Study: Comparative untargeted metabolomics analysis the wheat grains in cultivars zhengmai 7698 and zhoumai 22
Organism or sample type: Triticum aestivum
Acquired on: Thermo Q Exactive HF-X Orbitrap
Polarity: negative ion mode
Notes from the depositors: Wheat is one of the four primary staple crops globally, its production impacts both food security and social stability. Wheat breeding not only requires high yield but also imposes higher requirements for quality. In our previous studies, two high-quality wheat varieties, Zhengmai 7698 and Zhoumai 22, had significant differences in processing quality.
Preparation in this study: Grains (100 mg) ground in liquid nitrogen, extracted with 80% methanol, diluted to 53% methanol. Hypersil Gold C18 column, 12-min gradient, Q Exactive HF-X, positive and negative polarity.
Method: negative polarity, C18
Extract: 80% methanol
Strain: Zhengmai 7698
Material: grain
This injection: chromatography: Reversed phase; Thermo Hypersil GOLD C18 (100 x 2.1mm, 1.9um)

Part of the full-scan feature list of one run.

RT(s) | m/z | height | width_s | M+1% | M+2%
704 | 960.721 | 1.3e6 | 12 | - | -
704 | 174.926 | 1.1e6 | 5 | - | -
704 | 731.790 | 1.1e6 | 10 | - | -
705 | 144.923 | 1.6e6 | 21 | - | -
705 | 822.530 | 1.5e6 | 11 | - | -
705 | 174.947 | 4.0e6 | 18 | - | -
705 | 173.926 | 3.8e6 | 16 | 16 | -
705 | 438.865 | 3.6e6 | 15 | - | -
705 | 304.894 | 2.2e6 | 16 | - | -
705 | 305.016 | 1.2e6 | 6 | - | -
706 | 694.788 | 3.8e6 | 12 | - | -
706 | 633.821 | 2.8e6 | 14 | 64 | -
706 | 648.791 | 2.7e6 | 12 | - | -
706 | 744.555 | 2.6e6 | 12 | 48 | -
706 | 784.766 | 2.0e6 | 13 | - | -
706 | 824.745 | 1.0e6 | 13 | - | -
707 | 435.875 | 5.3e6 | 15 | - | -
707 | 747.518 | 3.8e6 | 13 | 38 | -
707 | 565.833 | 1.9e6 | 15 | - | -
707 | 892.733 | 1.4e6 | 12 | - | -
707 | 963.477 | 1.1e6 | 19 | - | -
707 | 671.511 | 1.1e6 | 9 | 60 | -
707 | 852.754 | 1.0e6 | 15 | - | -
707 | 767.533 | 1.1e6 | 8 | - | -
707 | 580.803 | 1.0e6 | 12 | - | -
708 | 764.779 | 1.0e6 | 21 | - | -
709 | 828.581 | 1.9e6 | 8 | - | -
709 | 698.796 | 1.3e6 | 12 | - | -
710 | 562.816 | 1.7e6 | 11 | - | -
711 | 126.880 | 6.7e6 | 8 | - | -
711 | 321.904 | 5.9e6 | 6 | - | -
711 | 308.921 | 5.8e6 | 6 | - | -
711 | 498.848 | 3.5e6 | 10 | - | -
711 | 310.858 | 2.8e6 | 9 | - | -
711 | 628.807 | 2.7e6 | 12 | - | -
711 | 622.790 | 2.2e6 | 11 | - | -
711 | 134.894 | 2.0e6 | 5 | - | -
711 | 426.840 | 1.9e6 | 8 | - | -
711 | 636.826 | 1.7e6 | 6 | - | -
711 | 172.830 | 1.6e6 | 5 | - | -
711 | 298.878 | 1.4e6 | 8 | - | -
711 | 111.974 | 1.1e6 | 6 | - | -
711 | 508.805 | 1.1e6 | 7 | - | -
711 | 576.793 | 1.0e6 | 11 | - | -
711 | 574.855 | 1.0e6 | 4 | - | -
712 | 164.835 | 7.8e6 | 4 | - | -
712 | 362.873 | 6.7e6 | 8 | 7 | 36
712 | 424.844 | 5.7e6 | 8 | - | -
712 | 492.831 | 4.9e6 | 10 | 10 | 37
712 | 560.819 | 4.3e6 | 11 | - | -
712 | 178.962 | 4.0e6 | 6 | - | -
712 | 230.905 | 3.9e6 | 4 | - | -
712 | 438.879 | 3.5e6 | 5 | - | -
712 | 500.849 | 3.3e6 | 6 | - | -
712 | 170.833 | 2.9e6 | 4 | - | -
712 | 152.944 | 2.7e6 | 6 | - | -
712 | 568.838 | 2.6e6 | 5 | - | -
712 | 376.909 | 2.6e6 | 6 | - | -
712 | 136.968 | 2.2e6 | 7 | - | -
712 | 360.863 | 2.1e6 | 4 | - | -
712 | 690.777 | 2.1e6 | 13 | - | -
712 | 506.869 | 2.1e6 | 6 | - | -
712 | 278.908 | 2.0e6 | 6 | - | -
712 | 168.835 | 2.0e6 | 5 | - | -
712 | 286.854 | 1.7e6 | 4 | - | -
712 | 201.889 | 1.7e6 | 5 | - | -
712 | 207.836 | 1.7e6 | 3 | - | -
712 | 244.940 | 1.6e6 | 4 | - | -
712 | 157.862 | 1.6e6 | 4 | - | -
712 | 259.934 | 1.6e6 | 5 | - | -
712 | 205.839 | 1.6e6 | 4 | - | -
712 | 187.861 | 1.5e6 | 4 | - | -
712 | 630.806 | 1.4e6 | 10 | - | -
712 | 554.802 | 1.4e6 | 12 | - | -
712 | 195.953 | 1.4e6 | 5 | - | -
712 | 444.897 | 1.3e6 | 6 | - | -
712 | 389.892 | 1.3e6 | 6 | - | -
712 | 203.886 | 1.2e6 | 5 | - | -
712 | 280.905 | 1.1e6 | 6 | - | -
712 | 378.846 | 1.1e6 | 7 | - | -
712 | 451.862 | 1.1e6 | 5 | - | -
712 | 140.918 | 1.1e6 | 4 | - | -
712 | 173.894 | 1.0e6 | 6 | - | -
712 | 159.859 | 1.0e6 | 4 | - | -
712 | 312.855 | 1.0e6 | 8 | - | -
712 | 232.915 | 7.8e6 | 7 | - | -
712 | 170.870 | 7.0e6 | 7 | - | -
712 | 172.867 | 4.4e6 | 7 | - | -
712 | 128.877 | 4.3e6 | 7 | - | -
712 | 154.898 | 3.9e6 | 4 | - | -
712 | 156.895 | 2.6e6 | 4 | - | -
712 | 284.857 | 2.6e6 | 4 | - | -
712 | 432.857 | 1.8e6 | 8 | - | -
712 | 158.846 | 1.8e6 | 4 | - | -
712 | 168.934 | 1.7e6 | 4 | - | -
712 | 163.897 | 1.5e6 | 11 | - | -
712 | 181.917 | 1.5e6 | 4 | - | -
712 | 232.902 | 1.4e6 | 4 | - | -
712 | 168.920 | 1.3e6 | 7 | - | -
714 | 132.981 | 3.7e6 | 25 | - | -
